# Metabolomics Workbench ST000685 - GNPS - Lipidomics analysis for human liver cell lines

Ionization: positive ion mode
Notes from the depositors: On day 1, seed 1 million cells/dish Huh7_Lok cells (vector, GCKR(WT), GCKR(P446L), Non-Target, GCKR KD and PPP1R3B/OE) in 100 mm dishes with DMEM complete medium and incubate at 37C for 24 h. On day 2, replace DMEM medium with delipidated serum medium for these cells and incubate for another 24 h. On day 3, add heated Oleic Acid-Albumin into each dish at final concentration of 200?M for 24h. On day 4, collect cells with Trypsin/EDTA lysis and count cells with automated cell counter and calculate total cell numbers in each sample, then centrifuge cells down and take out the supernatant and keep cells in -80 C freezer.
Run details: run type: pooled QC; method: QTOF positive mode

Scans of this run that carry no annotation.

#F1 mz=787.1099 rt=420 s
m/z,Abund
125.0005,0.06
184.0736,1.00
185.0759,0.24
785.0696,0.07

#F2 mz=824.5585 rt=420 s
m/z,Abund
162.9560,0.06
184.0736,1.00
185.0759,0.03
198.0895,0.07
641.4900,0.04
765.4844,0.58
787.6011,0.05
821.9499,0.03

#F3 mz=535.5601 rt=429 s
m/z,Abund
252.2679,0.11
253.2714,0.11
264.2683,0.94
265.2718,1.00
282.2790,0.16
283.2823,0.17
505.5173,0.08
517.5173,0.23

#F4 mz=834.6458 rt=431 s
m/z,Abund
146.9810,0.08
184.0724,0.09
629.5494,0.15
651.5323,0.79
775.5252,1.00
831.9063,0.05

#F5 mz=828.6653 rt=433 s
m/z,Abund
184.0728,1.00
185.0755,0.08
186.0752,0.04
198.0869,0.08
199.0938,0.04
361.2779,0.08
468.3227,0.07
645.4808,0.12
768.5991,0.20
769.4907,0.09
769.5179,0.04
769.5610,0.05
769.6021,0.03
770.6026,0.42
770.6323,0.03
775.5333,0.06
784.5918,0.06
785.5800,0.03
798.5734,0.03
799.1108,0.03
822.6283,0.16

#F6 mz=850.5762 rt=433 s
m/z,Abund
162.9536,0.01
184.0724,0.10
185.0745,0.01
198.0900,0.01
667.5055,0.01
667.5666,0.01
762.6047,0.01
763.6019,0.03
768.5953,0.04
779.6297,0.01
784.5930,0.01
790.4952,0.01
790.5247,0.01
791.5010,0.19
821.0747,0.01
847.8278,0.01
847.8918,0.01
850.5721,1.00

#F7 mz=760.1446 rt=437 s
m/z,Abund
184.0732,1.00
185.0759,0.13

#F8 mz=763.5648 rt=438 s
m/z,Abund
124.9996,0.04
184.0732,1.00
185.0760,0.33
761.1464,0.07

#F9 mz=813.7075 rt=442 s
m/z,Abund
184.0735,1.00
185.0766,0.27
186.0779,0.09
795.6649,0.04

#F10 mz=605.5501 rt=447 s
m/z,Abund
57.0726,0.01
159.0803,0.01
213.1632,0.01
215.1432,0.02
223.0515,0.03
225.0683,0.01
241.0611,0.01
243.1737,0.01
247.2453,0.01
264.2686,0.02
265.2511,0.01
265.2713,0.02
267.2679,0.01
271.2052,0.04
279.1143,0.10
297.1266,0.02
335.1770,0.08
343.0861,0.01
437.1295,0.01
493.1909,0.02
549.2529,0.02
605.5509,1.00

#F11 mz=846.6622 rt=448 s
m/z,Abund
184.0730,1.00
605.5537,0.04
663.5577,0.08
705.5834,0.05
786.5555,0.04
787.5588,0.34
788.6170,0.74
816.6248,0.04
817.1108,0.04
843.9219,0.04

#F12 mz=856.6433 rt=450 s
m/z,Abund
184.0727,0.14
651.5312,0.01
673.5175,0.03
761.5074,0.01
795.6368,0.01
796.6353,0.04
797.5101,0.02
797.5601,0.01
798.6371,0.02
848.6605,0.01
853.8761,0.01
856.6417,1.00

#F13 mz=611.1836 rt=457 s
m/z,Abund
313.2729,0.14
314.2769,0.15
337.2739,0.11
338.2777,0.12
575.5062,0.04
576.5076,1.00
594.5155,0.04
611.1863,0.04

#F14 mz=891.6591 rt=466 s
m/z,Abund
104.1067,0.04
184.0721,0.05
262.0510,0.09
626.5834,0.07
750.5802,0.18
809.6530,0.65
848.6495,0.03
891.6589,1.00

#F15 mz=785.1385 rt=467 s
m/z,Abund
184.0730,1.00
185.0756,0.04
726.5123,0.04
767.6311,0.03

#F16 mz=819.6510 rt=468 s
m/z,Abund
86.0981,0.01
184.0732,0.07
504.8460,0.01
517.8515,0.01
586.5950,0.03
604.6038,0.04
606.6213,0.01
612.6092,0.04
613.6107,0.01
630.6187,0.03
631.6168,0.01
636.6298,0.05
760.5328,0.01
760.6200,0.13
766.5449,0.01
790.1167,0.06
790.6167,0.03
792.5573,0.01
817.0344,0.01
819.6552,1.00

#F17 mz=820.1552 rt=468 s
m/z,Abund
184.0735,0.03
264.2690,0.01
518.3511,0.01
586.5910,0.01
587.5972,0.01
604.6038,0.02
605.6083,0.02
612.6092,0.02
613.6117,0.02
630.6197,0.01
631.6223,0.01
636.6307,0.01
637.6277,0.01
760.6161,0.01
761.5486,0.02
761.6216,0.03
766.5400,0.02
767.5497,0.01
790.6156,0.06
791.1141,0.02
817.5175,0.01
820.1532,1.00

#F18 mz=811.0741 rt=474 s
m/z,Abund
146.9811,0.03
184.0725,1.00
185.0766,0.06
264.2668,0.21
265.2717,0.09
612.6068,0.06
613.6115,0.10
626.5880,0.06
627.5886,0.26
628.5369,0.05
628.5925,0.36
630.6183,0.19
631.6235,0.33
648.6271,0.05
649.6340,0.05
751.5818,0.43
752.5259,0.06
752.5878,0.97
792.6748,0.28
793.6740,0.78

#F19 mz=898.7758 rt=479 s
m/z,Abund
86.0971,0.05
198.0884,0.03
693.6181,0.07
715.5991,0.26
827.7002,0.05
839.5924,1.00
895.7612,0.03
898.7706,0.84

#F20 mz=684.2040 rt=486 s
m/z,Abund
147.0645,0.01
207.0307,0.02
221.0828,0.04
225.0421,0.01
239.0928,0.01
266.9980,0.02
281.0504,0.03
295.1018,0.02
299.0638,0.01
341.0167,0.16
355.0694,0.13
359.0272,0.03
400.9850,0.01
429.0892,0.31
445.1236,0.01
475.0049,0.01
580.5312,0.01
624.4988,0.01
666.6368,0.01
684.2045,1.00

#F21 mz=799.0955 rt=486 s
m/z,Abund
184.0730,0.85
264.2679,0.24
265.2722,0.08
600.6075,0.06
601.6091,0.13
603.6296,0.04
618.6154,0.14
618.6364,0.06
619.6216,0.29
636.6314,0.04
637.6327,0.17
780.6704,0.41
781.6716,1.00
799.1039,0.12

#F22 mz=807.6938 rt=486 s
m/z,Abund
184.0727,0.02
594.6232,0.01
618.6183,0.01
624.5020,0.01
624.5676,0.03
624.6274,0.08
748.4959,0.02
748.5668,0.04
748.6182,0.20
805.0452,0.01
807.6926,1.00

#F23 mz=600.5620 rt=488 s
m/z,Abund
250.2514,0.11
264.2688,1.00
313.2741,0.23
327.2899,0.24
341.3044,0.04
383.3169,0.07
565.5203,0.74
583.5276,0.04
598.6560,0.05

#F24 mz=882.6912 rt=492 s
m/z,Abund
184.0724,0.02
628.4709,0.01
641.6083,0.02
654.4828,0.01
763.6027,0.01
765.5939,0.06
765.6216,0.01
822.7042,0.01
823.6280,0.04
823.6898,0.01
824.6669,0.12
882.6906,1.00

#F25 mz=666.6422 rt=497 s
m/z,Abund
283.2654,0.03
300.2855,0.01
309.2772,0.02
311.2943,0.27
337.2720,0.01
369.3429,0.02
630.6284,0.03
631.5627,0.13
648.6274,0.06
649.6019,0.01
664.5209,0.02
666.6404,1.00

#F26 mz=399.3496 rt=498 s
m/z,Abund
124.9992,0.12
184.0728,1.00
185.0765,0.07
199.0741,0.03
264.2672,0.78
264.2915,0.05
265.2733,0.13
296.2928,0.04
338.9689,0.09
368.3882,0.05
399.3475,0.76

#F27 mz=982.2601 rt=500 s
m/z,Abund
281.0509,0.03
282.2762,0.01
297.0809,0.03
299.0597,0.01
341.0212,0.04
355.0718,0.18
371.1028,0.18
373.0847,0.01
429.0864,0.10
445.1179,0.15
519.1390,0.03
521.1105,0.01
794.5740,0.02
824.6534,0.01
837.6867,0.04
841.6065,0.01
900.6732,0.02
913.6710,0.10
922.6489,0.03
922.6834,0.01
979.1000,0.02
982.2585,1.00

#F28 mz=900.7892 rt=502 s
m/z,Abund
86.0966,0.05
695.6329,0.07
717.6158,0.22
829.7151,0.04
834.6775,0.05
841.6089,1.00
900.7882,0.79

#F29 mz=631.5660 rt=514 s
m/z,Abund
250.2510,0.10
251.2559,0.07
262.2528,1.00
263.2560,0.83
264.2669,0.14
265.2711,0.13
280.2631,0.16
281.2669,0.12
368.3886,0.03
369.3922,0.04
601.6102,0.08
613.6113,0.39
631.5629,0.13

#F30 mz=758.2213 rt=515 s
m/z,Abund
147.0646,0.02
149.0445,0.01
184.0724,0.13
207.0318,0.01
221.0835,0.04
239.0945,0.01
266.9981,0.01
281.0508,0.17
295.1040,0.01
299.0620,0.04
324.9903,0.01
326.9665,0.02
341.0182,0.07
355.0698,0.07
359.0274,0.01
369.1245,0.01
415.0369,0.06
429.0885,0.09
475.0055,0.01
503.1064,0.14
741.1883,0.01
758.2221,1.00

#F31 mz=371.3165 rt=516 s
m/z,Abund
73.0485,0.10
101.0601,0.05
129.0543,0.10
147.0625,0.04
149.0207,0.13
250.9671,0.14
265.0162,0.05
266.9981,0.59
268.9797,0.12
281.0508,0.12
285.0088,0.22
355.0685,1.00

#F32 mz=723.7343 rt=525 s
m/z,Abund
88.1132,0.19
135.1161,0.04
149.1305,0.04
161.1312,0.05
219.2085,0.05
302.2188,0.03
319.2357,0.04
338.2407,0.10
355.1856,0.21
369.3490,0.72
370.3539,1.00
580.3556,0.06
599.4961,0.06
618.6230,0.07
663.4577,0.23
663.5522,0.19
670.5605,0.05
688.5785,0.15
705.5020,0.03
706.4799,0.03
706.5029,0.36
723.7352,0.40

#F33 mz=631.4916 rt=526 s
m/z,Abund
135.1145,0.01
262.2572,0.01
264.2691,0.01
265.2762,0.01
275.1978,0.01
293.2093,0.13
294.2149,0.01
295.2144,0.01
631.4935,1.00

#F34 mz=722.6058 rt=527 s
m/z,Abund
335.2198,0.06
369.3540,0.30
451.2211,0.07
452.2250,0.04
453.2166,0.05
579.3583,0.08
703.5646,0.08
705.4997,1.00
722.6012,0.33

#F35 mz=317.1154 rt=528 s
m/z,Abund
256.9621,0.62
263.1354,0.05
274.9746,0.08
275.1045,0.11
299.1671,0.06
299.1976,0.17
317.1140,1.00

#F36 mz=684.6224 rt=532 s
m/z,Abund
341.0151,0.03
369.3515,0.03
383.3138,0.05
384.3194,0.06
385.3246,0.04
409.3300,0.04
410.3319,0.06
430.0878,0.03
467.4113,0.03
578.5175,0.05
579.5268,0.10
649.5887,0.07
666.6617,0.09
672.6293,0.88
684.6238,1.00

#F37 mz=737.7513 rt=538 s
m/z,Abund
59.0616,0.03
88.1123,0.40
264.2698,0.04
264.2845,0.01
341.2084,0.03
438.3628,0.02
439.3727,0.02
440.3766,0.05
441.3825,0.03
518.4318,0.02
519.4277,0.06
547.4680,0.01
632.6342,0.25
650.6396,0.09
702.5844,0.01
709.5559,0.11
720.5198,0.12
720.5826,0.08
720.6855,0.03
735.3805,0.02
737.7470,1.00

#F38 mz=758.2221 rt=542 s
m/z,Abund
184.0728,1.00
281.0505,0.10
299.0601,0.04
341.0179,0.04
355.0688,0.04
415.0346,0.04
429.0884,0.05
503.1096,0.11
575.5062,0.06
758.2230,0.67

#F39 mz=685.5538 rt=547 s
m/z,Abund
183.1741,0.01
211.2046,0.01
299.1965,0.01
317.2087,0.08
369.3526,0.03
383.3183,0.01
384.3158,0.02
411.0294,0.01
411.3464,0.12
411.3695,0.01
412.3506,0.23
439.3777,0.09
440.3818,0.21
467.4099,0.10
468.4127,0.25
495.4388,0.04
496.4426,0.10
523.4711,0.02
524.4752,0.12
551.4993,0.01
552.5061,0.07
685.5547,1.00

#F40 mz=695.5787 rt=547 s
m/z,Abund
135.1216,0.01
145.1001,0.01
147.1155,0.01
149.1335,0.01
161.1312,0.01
189.1627,0.01
229.1967,0.01
233.2237,0.01
243.2095,0.01
273.2542,0.01
287.2722,0.01
309.2396,0.04
310.2896,0.01
311.2937,0.01
327.2346,0.02
327.2508,0.03
367.3336,0.01
369.3514,0.18
407.2874,0.01
419.2998,0.01
580.5381,0.14
695.5833,1.00

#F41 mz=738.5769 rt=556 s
m/z,Abund
80.9481,0.07
437.3606,0.05
438.3655,0.13
439.3719,0.22
440.3805,0.35
441.3831,0.25
463.3767,0.07
464.3791,0.22
465.3848,0.26
466.3961,0.04
492.4113,0.06
493.4171,0.08
520.4424,0.12
521.4471,0.16
548.4738,0.04
549.4818,0.08
551.4928,0.05
576.5072,0.13
577.5092,0.28
605.5436,0.06
680.6212,0.55
738.5807,1.00

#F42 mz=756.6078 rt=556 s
m/z,Abund
184.0731,0.02
337.2411,0.19
355.2517,0.06
397.2930,0.02
416.3065,0.01
696.5855,0.38
756.6066,1.00

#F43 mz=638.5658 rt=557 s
m/z,Abund
268.3004,0.20
269.3029,0.31
270.3062,0.12
283.2627,0.12
286.3098,0.05
287.3161,0.06
288.3180,0.04
311.2946,0.17
337.2749,0.06
339.2914,0.04
368.3880,0.04
369.3901,0.14
370.3965,0.09
392.2805,0.04
582.2385,0.04
603.5348,0.07
619.6671,0.05
620.5931,0.04
620.6596,1.00
621.3071,0.04
621.6192,0.06
636.5419,0.03

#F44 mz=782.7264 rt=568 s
m/z,Abund
88.1128,0.11
184.0729,1.00
264.2674,0.10
502.4995,0.07
523.4700,0.09
551.5007,0.29
577.5173,0.04
599.5038,0.12
723.4886,0.21
723.5596,0.03
782.7283,0.94

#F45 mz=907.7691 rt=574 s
m/z,Abund
281.0498,0.01
283.0471,0.01
285.2200,0.01
313.2520,0.01
341.0164,0.01
355.0681,0.03
356.0703,0.01
357.0702,0.02
429.0895,0.04
430.0874,0.02
431.0860,0.03
577.5187,0.02
578.5129,0.01
603.5386,0.01
604.5433,0.01
605.5458,0.01
623.5024,0.01
625.5159,0.02
634.5179,0.01
651.5406,0.02
847.6315,0.01
907.7759,1.00

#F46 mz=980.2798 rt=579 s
m/z,Abund
207.0320,0.01
221.0836,0.03
239.0945,0.01
266.9997,0.01
281.0499,0.07
295.1023,0.02
299.0614,0.02
341.0171,0.03
355.0687,0.09
359.0271,0.01
369.1194,0.01
400.9828,0.01
415.0357,0.02
429.0881,0.13
503.1061,0.11
898.6931,0.01
963.2479,0.02
980.2784,1.00

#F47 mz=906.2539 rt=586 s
m/z,Abund
184.0704,0.01
221.0830,0.04
281.0513,0.04
295.1016,0.01
299.0625,0.01
341.0164,0.04
355.0688,0.12
359.0240,0.01
369.1155,0.01
400.9837,0.01
415.0336,0.01
429.0872,0.18
475.0065,0.01
489.0530,0.01
503.1030,0.02
577.1225,0.01
745.6198,0.01
821.6661,0.02
848.6809,0.09
889.2330,0.01
903.3306,0.01
906.2567,1.00

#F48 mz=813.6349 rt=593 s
m/z,Abund
184.0726,0.16
185.0743,0.01
261.2188,0.01
264.2657,0.01
265.2744,0.01
287.2357,0.01
535.4701,0.01
573.4915,0.01
795.6823,0.02
810.9971,0.01
811.0296,0.01
813.6359,1.00

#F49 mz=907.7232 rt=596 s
m/z,Abund
429.0885,0.03
561.4877,0.18
562.4899,0.26
577.5162,0.08
610.4857,0.07
647.5031,0.04
648.5069,0.08
825.6785,0.03
849.6931,1.00
888.7031,0.07
890.7259,0.08

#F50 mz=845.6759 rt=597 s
m/z,Abund
261.2207,0.05
263.2364,0.05
545.4564,0.15
546.4600,0.28
547.4720,0.69
548.4750,1.00
549.4869,0.23
550.4917,0.40
571.4721,0.12
572.4758,0.25
573.4881,0.21
574.4910,0.44
575.5032,0.05
576.5067,0.10
599.5038,0.41
600.5071,0.86
601.5186,0.04
602.5214,0.11
810.7057,0.10
828.7167,0.64
843.0153,0.05

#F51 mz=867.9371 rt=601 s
m/z,Abund
311.2337,0.11
313.2712,0.10
523.4697,1.00
549.4878,0.07
552.5123,0.08
563.8024,0.18
564.7955,0.09
567.4494,0.08
577.5128,0.09
579.5276,0.13
586.5827,0.09
587.5859,0.08
595.4722,0.32
597.4910,0.22
611.8777,0.09
623.4985,0.23
625.5024,0.26
849.7208,0.08
849.8065,0.07
850.6981,0.14
851.7080,0.13
863.7073,0.31

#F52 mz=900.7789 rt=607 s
m/z,Abund
575.5047,0.01
576.5031,0.01
577.5073,0.03
578.5117,0.03
579.5185,0.01
597.4865,0.01
598.4919,0.01
599.4960,0.03
600.5001,0.05
601.5068,0.06
602.5154,0.05
603.5220,0.07
604.5277,0.04
605.5327,0.03
626.5126,0.02
627.5205,0.02
628.5280,0.01
799.6746,0.01
865.7408,0.01
879.7399,0.03
883.7553,0.11
900.7819,1.00

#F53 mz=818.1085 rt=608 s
m/z,Abund
137.1316,0.13
184.0732,0.35
233.1881,0.14
355.0755,0.14
519.4391,0.53
521.4551,1.00
523.4769,0.45
545.4496,0.49
547.4661,0.16
547.4799,0.23
551.5044,0.58
573.4836,0.35
577.5132,0.44
579.5318,0.25
601.5178,0.15
601.5468,0.15
784.5934,0.13
799.6824,0.52
800.5800,0.24
800.7809,0.17
801.6950,0.13
816.1362,0.17

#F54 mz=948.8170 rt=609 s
m/z,Abund
203.1782,0.05
315.2675,0.05
337.2734,0.05
339.2893,0.09
340.2915,0.07
573.4854,0.05
599.5026,0.54
601.5161,0.52
602.5206,0.31
603.5247,0.28
624.5064,0.05
625.5164,0.24
626.5214,0.43
627.5259,0.43
648.5047,0.11
649.5152,0.41
650.5208,0.06
651.5338,1.00
653.5505,0.09
677.5493,0.05
913.7595,0.07
931.7730,0.88

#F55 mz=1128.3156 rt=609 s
m/z,Abund
207.0311,0.01
221.0829,0.03
239.0947,0.01
281.0500,0.03
295.1018,0.02
299.0602,0.01
341.0168,0.02
355.0684,0.13
369.1208,0.01
415.0358,0.01
429.0876,0.13
489.0512,0.01
503.1056,0.05
577.1262,0.01
651.1434,0.01
1111.2872,0.03
1128.3151,1.00

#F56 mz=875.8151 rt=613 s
m/z,Abund
263.2346,0.04
264.2393,0.04
574.4915,0.13
575.4979,0.36
576.5057,0.71
577.5108,1.00
578.5146,0.83
579.5257,0.17
580.5286,0.14
599.5033,0.07
600.5076,0.34
601.5110,0.73
602.5148,0.69
603.5256,0.12
604.5286,0.11
840.7437,0.08
858.7554,0.67
872.9543,0.03

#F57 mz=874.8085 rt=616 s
m/z,Abund
261.2209,0.07
262.2240,0.06
263.2346,0.04
313.2736,0.04
314.2774,0.05
550.4914,0.04
551.4971,0.05
573.4881,0.12
574.4918,0.41
575.4987,0.68
576.5076,0.74
577.5126,1.00
578.5230,0.58
579.5262,0.60
599.5040,0.18
600.5078,0.70
601.5120,0.94
602.5234,0.13
603.5264,0.18
839.7422,0.13
857.7529,0.70
871.9574,0.06

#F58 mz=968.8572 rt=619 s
m/z,Abund
88.1124,0.19
184.0713,0.01
577.5168,0.03
590.5181,0.01
599.5071,0.01
601.5228,0.01
625.5309,0.01
828.7016,0.01
848.5424,0.01
908.6412,0.01
910.7582,0.01
950.8792,0.01
950.9252,0.01
968.8650,1.00

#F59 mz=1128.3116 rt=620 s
m/z,Abund
221.0834,0.03
239.0970,0.01
281.0501,0.04
295.1020,0.02
299.0605,0.01
341.0181,0.01
355.0691,0.12
369.1209,0.01
415.0344,0.01
429.0887,0.13
489.0551,0.01
503.1081,0.04
577.1230,0.01
651.1508,0.01
1111.2914,0.03
1128.3170,1.00

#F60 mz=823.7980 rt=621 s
m/z,Abund
521.4560,0.04
522.4593,0.07
523.4713,0.40
524.4753,0.65
549.4875,0.51
550.4909,1.00
551.5030,0.13
552.5061,0.27
577.5176,0.24
578.5220,0.58
606.5535,0.06
